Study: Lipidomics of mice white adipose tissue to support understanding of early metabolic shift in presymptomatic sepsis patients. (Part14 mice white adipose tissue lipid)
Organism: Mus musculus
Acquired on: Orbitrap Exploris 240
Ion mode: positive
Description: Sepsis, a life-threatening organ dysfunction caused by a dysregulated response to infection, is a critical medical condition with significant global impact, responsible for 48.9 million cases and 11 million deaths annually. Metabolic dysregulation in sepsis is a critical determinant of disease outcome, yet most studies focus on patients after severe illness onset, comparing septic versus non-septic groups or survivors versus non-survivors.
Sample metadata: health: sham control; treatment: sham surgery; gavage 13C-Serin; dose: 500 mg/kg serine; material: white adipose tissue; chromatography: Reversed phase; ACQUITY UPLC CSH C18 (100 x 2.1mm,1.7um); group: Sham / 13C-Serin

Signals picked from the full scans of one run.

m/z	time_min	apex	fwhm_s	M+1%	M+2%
238.099	8.12	1.5e6	306	-	-
775.595	8.12	1.1e6	9	61	-
580.494	8.14	7.0e5	5	-	-
752.607	8.15	4.1e6	10	-	-
745.152	8.15	2.9e6	5	64	52
822.190	8.15	7.6e5	6	-	-
526.431	8.15	4.1e5	4	-	-
703.214	8.16	8.8e5	10	-	-
899.276	8.16	8.5e5	8	-	-
915.290	8.16	4.4e5	6	-	-
923.309	8.16	3.9e5	5	-	-
879.243	8.18	1.4e6	6	-	-
878.243	8.18	1.4e6	5	-	-
866.246	8.18	1.2e6	8	-	-
868.244	8.18	9.9e5	7	41	-
746.259	8.18	5.5e5	31	57	-
787.595	8.18	4.9e5	7	-	-
760.578	8.18	4.0e5	7	-	-
810.601	8.19	2.4e6	10	55	16
821.191	8.19	1.9e6	8	-	-
867.247	8.19	1.1e6	6	-	-
878.158	8.19	1.0e6	8	56	-
862.184	8.19	7.1e5	8	-	-
746.570	8.19	6.7e5	10	-	-
808.584	8.19	6.5e5	9	-	-
739.507	8.19	5.1e5	6	-	-
1001.273	8.19	4.3e5	7	85	-
864.287	8.19	3.8e5	3	-	-
738.505	8.20	6.7e5	8	-	-
766.575	8.21	2.9e6	8	38	14
1223.199	8.21	1.7e6	8	63	-
763.194	8.21	4.0e5	10	-	-
1165.138	8.22	3.6e6	8	104	79
1164.137	8.22	3.1e6	8	-	-
1074.287	8.22	3.7e5	5	-	-
705.213	8.23	4.4e5	6	-	-
1220.199	8.24	1.8e6	9	112	-
1193.168	8.24	8.2e5	8	105	65
987.219	8.24	7.6e5	15	-	-
482.405	8.24	3.9e5	31	-	-
1206.184	8.24	3.7e5	8	-	-
741.195	8.25	4.6e6	9	74	53
770.509	8.25	6.1e5	8	39	-
1192.169	8.25	5.9e5	11	-	-
1225.196	8.25	5.7e5	8	-	-
1207.184	8.25	4.6e5	6	101	-
722.274	8.25	4.4e5	7	-	-
1104.171	8.26	2.4e6	10	111	-
806.264	8.26	1.9e6	8	51	27
820.278	8.26	1.4e6	10	48	26
669.155	8.26	3.8e5	8	-	-
797.162	8.27	1.0e6	8	61	56
781.187	8.27	1.0e6	8	64	53
1160.233	8.27	6.4e5	8	-	-
1161.233	8.28	7.7e5	9	105	77
988.216	8.28	7.1e5	16	56	-
832.295	8.28	5.7e5	7	77	56
1132.200	8.28	4.0e5	8	92	103
804.265	8.29	3.1e6	7	69	-
986.221	8.29	8.4e5	16	-	-
984.235	8.31	6.1e5	10	91	-
966.282	8.33	1.2e6	7	89	-
968.260	8.34	1.3e6	10	-	-
728.266	8.36	9.2e5	7	74	42
969.259	8.37	1.2e6	11	89	50
804.226	8.38	6.6e5	10	76	61
954.244	8.38	3.8e5	10	88	71
634.541	8.40	1.1e6	7	-	-
940.229	8.40	9.1e5	10	-	-
941.230	8.40	8.7e5	10	76	46
865.231	8.40	5.9e5	7	81	40
836.197	8.41	1.4e6	12	72	61
796.585	8.41	7.9e5	10	53	20
648.557	8.41	5.2e5	7	43	-
606.509	8.42	4.2e6	8	41	8
611.465	8.42	2.5e6	7	42	13
627.439	8.42	2.2e6	7	38	13
864.230	8.45	6.9e5	8	-	-
772.585	8.45	5.9e5	10	-	-
635.544	8.45	4.5e5	7	-	-
967.318	8.46	4.9e5	17	88	-
764.520	8.47	1.0e6	10	47	-
1028.225	8.47	4.4e5	7	87	79
702.213	8.48	8.4e5	5	69	54
972.164	8.49	3.9e5	8	72	67
774.543	8.50	9.0e5	13	-	-
853.248	8.51	8.5e5	10	-	-
1044.204	8.51	8.3e5	9	104	101
775.547	8.53	5.6e5	11	-	-
1062.216	8.53	5.3e5	18	-	-
596.169	8.55	2.3e6	8	57	40
1064.214	8.56	4.4e5	15	70	-
1063.215	8.59	5.3e5	15	-	-
742.576	8.61	4.8e5	11	-	-
768.590	8.66	1.4e6	11	49	16
982.185	8.67	3.1e6	9	87	81
1010.216	8.67	3.0e6	9	91	84
975.083	8.67	7.5e5	9	85	106
996.201	8.68	1.6e6	9	97	93
852.231	8.69	2.0e6	9	82	69
876.183	8.69	1.2e6	9	86	47
910.218	8.70	2.2e6	11	84	74
875.182	8.70	1.4e6	9	-	-
1074.287	8.71	1.5e6	9	102	100
728.266	8.71	9.3e5	12	65	50
880.261	8.71	7.2e5	11	-	-
881.262	8.71	6.6e5	8	72	-
938.247	8.71	5.1e5	9	72	71
711.566	8.76	4.7e5	10	46	-
772.585	8.80	4.7e6	11	46	13
760.201	8.81	1.4e6	9	77	54
1148.306	8.81	7.5e5	11	107	-
794.607	8.83	6.6e5	13	47	-
674.514	8.86	4.0e5	11	43	-
660.557	8.90	4.5e6	7	41	9
1132.201	8.90	2.5e6	11	-	-
1136.197	8.90	1.0e6	11	44	22
914.197	8.90	3.8e5	8	63	38
674.573	8.91	2.1e6	7	44	11
615.499	8.91	8.1e5	8	38	-
969.256	8.91	3.8e5	5	64	45
653.454	8.92	6.0e6	8	41	15
1160.233	8.92	4.8e6	11	109	109
1147.217	8.92	1.3e6	10	104	68
688.588	8.93	3.9e5	8	46	-
1133.202	8.94	2.5e6	11	98	65
746.510	8.94	8.3e5	10	47	-
798.600	8.94	7.0e5	13	54	13
1125.101	8.94	3.7e5	9	108	110
810.601	8.96	1.6e6	10	50	16
1146.217	8.96	1.3e6	10	-	-
1150.214	8.96	5.3e5	11	-	-
656.525	8.96	4.5e5	9	51	-
731.606	9.00	4.9e6	10	48	13
968.296	9.02	1.4e6	9	88	78
891.212	9.03	6.2e6	9	85	73
954.281	9.03	3.0e6	9	85	74
834.601	9.03	2.9e6	10	51	19
983.313	9.03	2.4e6	9	86	50
744.590	9.03	1.8e6	12	48	13
1073.235	9.03	1.2e6	14	-	-
1049.202	9.03	1.2e6	14	-	-
801.162	9.03	1.1e6	9	76	63
931.202	9.03	9.9e5	8	92	77
947.179	9.03	9.0e5	9	90	85
908.239	9.03	7.1e5	9	-	-
1076.293	9.03	6.8e5	9	70	44
928.250	9.04	6.0e6	10	60	29
714.250	9.04	3.8e6	9	65	50
982.312	9.04	2.4e6	10	-	-
910.222	9.04	1.7e6	11	84	-
909.227	9.04	1.3e6	8	-	-
886.343	9.04	6.6e5	8	71	66
1086.250	9.04	5.5e5	13	103	101
1074.230	9.06	9.0e5	14	-	-
1075.290	9.06	7.1e5	10	-	-
1074.291	9.06	6.0e5	10	-	-
954.154	9.06	5.5e5	12	89	95
1050.203	9.06	5.2e5	14	-	-
1048.201	9.07	2.5e6	14	-	-
1072.234	9.09	1.2e6	14	-	-
1075.229	9.10	5.6e5	15	-	-
750.544	9.11	2.8e6	14	47	15
1100.267	9.12	1.5e6	14	109	99
756.551	9.13	5.2e5	12	55	-
490.426	9.18	6.1e5	9	39	-
518.457	9.21	4.7e5	8	40	-
546.488	9.22	6.2e5	8	39	-
922.218	9.22	5.3e5	9	92	80
950.249	9.23	7.0e5	8	81	70
594.244	9.24	3.8e6	9	56	34
952.302	9.29	5.9e5	20	88	78
820.204	9.30	6.7e5	12	-	-
822.204	9.32	4.0e5	10	51	29
654.211	9.35	6.4e5	9	67	44
761.239	9.37	1.4e6	12	-	-
763.236	9.37	5.6e5	14	-	-
834.220	9.41	5.0e6	9	78	64
700.528	9.41	2.6e6	10	44	-
760.238	9.41	2.0e6	13	-	-
762.236	9.41	1.1e6	13	-	-
890.282	9.41	7.3e5	8	-	-
891.283	9.41	6.9e5	7	-	-
783.570	9.42	4.4e5	10	-	-
1149.305	9.43	4.3e5	9	85	-
1147.216	9.43	3.7e5	10	-	-
1160.232	9.44	1.9e6	11	105	103
687.497	9.44	6.6e5	10	-	-
703.469	9.44	6.0e5	8	-	-
1104.171	9.45	5.4e6	11	98	102
757.622	9.45	1.1e6	10	56	-
1132.201	9.45	1.0e6	10	90	84
1164.231	9.45	8.2e5	11	55	-
804.259	9.45	4.4e5	2	-	-
1074.287	9.46	8.5e5	10	-	-
984.238	9.46	8.5e5	15	98	93
854.248	9.46	6.0e5	10	-	-
1077.287	9.46	5.5e5	10	-	-
682.541	9.47	1.3e6	11	47	-
782.566	9.47	9.1e5	10	-	-
730.538	9.47	7.6e5	8	-	-
505.105	9.47	3.8e5	8	-	-
429.089	9.48	6.9e5	8	-	-
950.178	9.48	5.8e5	12	-	-
758.222	9.48	3.8e5	12	-	-
874.342	9.49	5.8e6	9	-	-
864.266	9.49	3.0e6	8	88	-
893.212	9.49	2.7e6	12	-	-
818.358	9.49	2.5e6	11	-	-
877.341	9.49	2.0e6	9	56	-
839.210	9.49	1.7e6	10	-	-
932.201	9.49	1.4e6	11	-	-
1075.289	9.49	1.2e6	11	64	-
818.148	9.49	1.1e6	8	64	-
826.274	9.49	8.4e5	8	-	-
804.160	9.49	7.4e5	12	-	-
1148.215	9.49	4.6e5	12	-	-
869.291	9.49	4.3e5	10	-	-
446.121	9.49	3.8e5	7	-	-
202.078	9.50	5.7e6	9	13	-
983.312	9.50	4.6e6	10	-	-
860.329	9.50	3.8e6	8	67	56
819.178	9.50	2.8e6	8	71	43
985.311	9.50	2.5e6	10	51	22
819.198	9.50	2.1e6	6	71	31
355.070	9.50	1.6e6	8	-	-
203.086	9.50	1.4e6	10	-	-
359.028	9.50	1.3e6	8	-	-
845.292	9.50	1.1e6	10	-	-
859.306	9.50	1.1e6	10	-	-
910.225	9.50	6.8e5	15	-	-
803.256	9.50	5.2e5	7	61	62
864.321	9.50	5.1e5	9	-	-
894.299	9.50	5.0e5	25	-	-
204.823	9.50	4.5e5	8	-	-
825.231	9.50	3.8e5	8	-	-
731.542	9.50	3.7e5	8	-	-
741.195	9.51	4.5e6	8	66	49
299.062	9.51	1.9e6	9	28	22
285.010	9.51	6.8e5	9	-	-
445.120	9.51	6.2e5	11	-	-
415.037	9.51	6.0e5	7	-	-
519.139	9.51	3.7e5	8	-	-
1062.215	9.51	3.6e5	12	94	-
875.343	9.53	4.8e6	8	81	-
825.274	9.53	2.6e6	8	-	-
802.163	9.53	1.8e6	12	-	-
819.360	9.53	1.5e6	10	-	-
840.209	9.53	1.3e6	10	81	-
918.115	9.53	6.4e5	7	-	-
268.979	9.53	5.7e5	8	-	-
821.359	9.53	5.5e5	6	-	-
879.339	9.53	4.5e5	9	-	-
205.072	9.53	3.9e5	9	-	-
204.567	9.53	3.8e5	12	-	-
805.159	9.53	3.8e5	10	-	-
227.449	9.53	3.6e5	8	-	-
982.311	9.54	4.8e6	10	-	-
984.311	9.54	3.9e6	10	-	-
891.211	9.54	3.1e6	12	-	-
892.214	9.54	2.9e6	12	-	-
900.183	9.54	1.5e6	9	38	-
803.162	9.54	1.5e6	11	-	-
933.203	9.54	1.4e6	12	51	36
909.231	9.54	8.1e5	11	-	-
908.240	9.54	6.8e5	10	-	-
204.573	9.54	6.3e5	8	-	-
356.070	9.54	5.9e5	9	-	-
281.052	9.54	4.7e5	8	-	-
983.247	9.54	4.6e5	9	-	-
759.225	9.54	4.4e5	8	-	-
951.184	9.54	4.4e5	8	-	-
360.029	9.54	4.2e5	8	-	-
482.405	9.54	3.7e5	50	-	-
954.282	9.55	5.0e6	9	88	77
968.295	9.55	1.5e6	12	95	102
931.196	9.55	1.3e6	13	-	-
832.294	9.55	7.9e5	8	69	62
503.107	9.55	7.8e5	8	-	-
703.214	9.55	7.0e5	92	-	-
920.202	9.55	6.6e5	5	89	-
1028.298	9.55	4.5e5	8	-	-
844.294	9.55	4.0e5	10	-	-
1047.202	9.56	1.9e6	13	64	32
947.180	9.56	1.2e6	12	90	81
1004.257	9.56	1.1e6	16	43	-
1000.268	9.57	3.2e6	9	91	96
801.162	9.57	2.1e6	12	-	-
1057.331	9.57	8.0e5	8	86	-
1056.331	9.57	7.2e5	10	-	-
911.222	9.57	6.3e5	10	81	-
1044.203	9.58	2.9e6	12	-	-
1102.265	9.58	1.1e6	11	82	-
965.231	9.58	4.0e5	7	-	-
1045.204	9.59	3.2e6	12	-	-
1029.298	9.59	3.9e5	8	-	-
875.180	9.59	3.8e5	9	-	-
936.305	9.60	1.4e6	8	80	88
939.302	9.61	5.7e5	8	-	-
1059.323	9.61	5.0e5	13	-	-
611.609	9.62	1.3e6	10	50	14
1100.267	9.62	9.8e5	14	109	-
1104.259	9.62	4.3e5	11	-	-
1056.203	9.62	3.7e5	4	77	72
538.519	9.63	4.2e6	9	36	10
520.509	9.63	2.8e6	9	41	11
1028.174	9.63	1.3e6	20	97	85
560.502	9.64	1.6e6	10	37	10
587.465	9.64	8.2e5	8	-	-
768.555	9.66	3.6e5	10	-	-
726.543	9.68	5.3e5	15	-	-
603.439	9.68	5.0e5	8	41	-
1133.202	9.70	1.7e6	8	93	-
1136.197	9.70	6.9e5	7	51	-
953.303	9.70	4.6e5	11	-	-
1160.232	9.72	2.0e6	10	106	110
1146.215	9.72	6.5e5	9	99	102
1104.171	9.73	6.4e6	10	102	103
792.554	9.73	5.8e6	10	49	-
1132.201	9.73	1.6e6	8	-	-
907.243	9.73	5.4e5	9	-	-
482.493	9.73	4.3e5	8	36	-
788.608	9.74	2.0e6	14	-	-
814.536	9.74	4.2e5	11	45	-
928.267	9.75	2.2e6	11	43	-
832.582	9.75	8.4e5	9	53	-
808.585	9.76	3.9e5	14	-	-
920.203	9.78	2.0e6	8	83	-
862.253	9.78	1.0e6	10	85	-
789.610	9.78	4.6e5	13	-	-
224.128	9.80	9.9e5	140	-	-
904.137	9.80	4.4e5	9	41	-
921.112	9.80	3.7e5	9	-	-
1165.137	9.81	4.7e5	9	75	48
915.116	9.82	6.4e6	9	83	84
890.283	9.82	6.3e6	9	83	73
864.251	9.82	6.5e5	8	60	-
896.300	9.82	5.8e5	9	-	-
895.299	9.82	5.7e5	8	-	-
895.095	9.82	5.5e5	9	84	-
1194.220	9.82	4.5e5	12	99	104
877.160	9.83	3.2e6	11	75	70
901.136	9.83	3.1e6	10	57	35
900.141	9.83	3.0e6	8	-	-
899.140	9.83	3.0e6	10	-	-
895.071	9.83	7.6e5	9	91	47
1085.237	9.83	4.1e5	20	-	-
835.117	9.83	3.8e5	8	-	-
836.616	9.85	1.8e6	10	54	18
909.201	9.85	7.3e5	8	-	-
910.203	9.85	6.8e5	12	-	-
908.197	9.86	7.1e5	10	-	-
819.212	9.88	4.3e5	10	-	-
852.250	9.90	1.5e6	62	59	27
547.472	9.90	4.1e5	9	-	-
582.509	9.91	5.6e6	9	36	7
815.214	9.91	2.7e6	9	71	58
603.439	9.91	1.5e6	9	42	11
1086.244	9.91	7.9e5	14	-	-
587.465	9.92	2.4e6	8	38	9
1072.233	9.92	1.4e6	12	99	87
1088.250	9.92	6.5e5	12	66	37
610.541	9.93	5.8e5	8	30	-
1100.266	9.94	1.6e6	11	104	-
1103.266	9.94	1.1e6	10	56	31
936.305	9.99	7.1e5	14	88	85
1031.279	10.02	1.5e6	16	86	54
1058.311	10.03	2.2e6	8	90	88
1023.175	10.03	4.3e5	9	96	-
760.238	10.04	3.0e6	11	76	63
1025.176	10.04	5.3e5	7	57	-
1002.247	10.05	3.9e6	10	100	94
1046.292	10.05	8.5e5	8	62	32
586.522	10.05	4.4e5	9	40	-
1030.280	10.06	1.8e6	15	-	-
413.279	10.06	3.7e5	12	-	-
942.560	10.08	5.8e5	8	47	-
726.542	10.08	5.0e5	12	43	-
797.592	10.08	4.9e5	8	114	-
1044.291	10.09	1.2e6	16	76	-
1074.291	10.09	3.8e5	11	-	-
844.652	10.10	6.6e5	9	85	-
787.727	10.10	4.7e5	4	-	-
564.534	10.10	4.5e5	8	-	-
970.555	10.10	4.4e5	7	-	-
824.557	10.11	3.2e6	8	46	19
876.570	10.11	8.2e5	7	49	-
809.084	10.11	5.5e5	8	-	-
938.540	10.11	5.0e5	13	51	-
1198.875	10.11	3.7e5	6	-	-
701.410	10.11	3.7e5	12	-	-
870.553	10.13	1.3e6	11	61	-
1011.250	10.13	8.3e5	10	-	-
805.575	10.13	6.7e5	8	102	-
1018.266	10.13	5.4e5	12	-	-
945.577	10.13	5.4e5	10	59	-
998.249	10.13	4.6e5	9	89	-
1015.267	10.14	5.1e6	10	56	-
1028.284	10.14	3.3e6	12	64	-
968.213	10.14	1.2e6	12	-	-
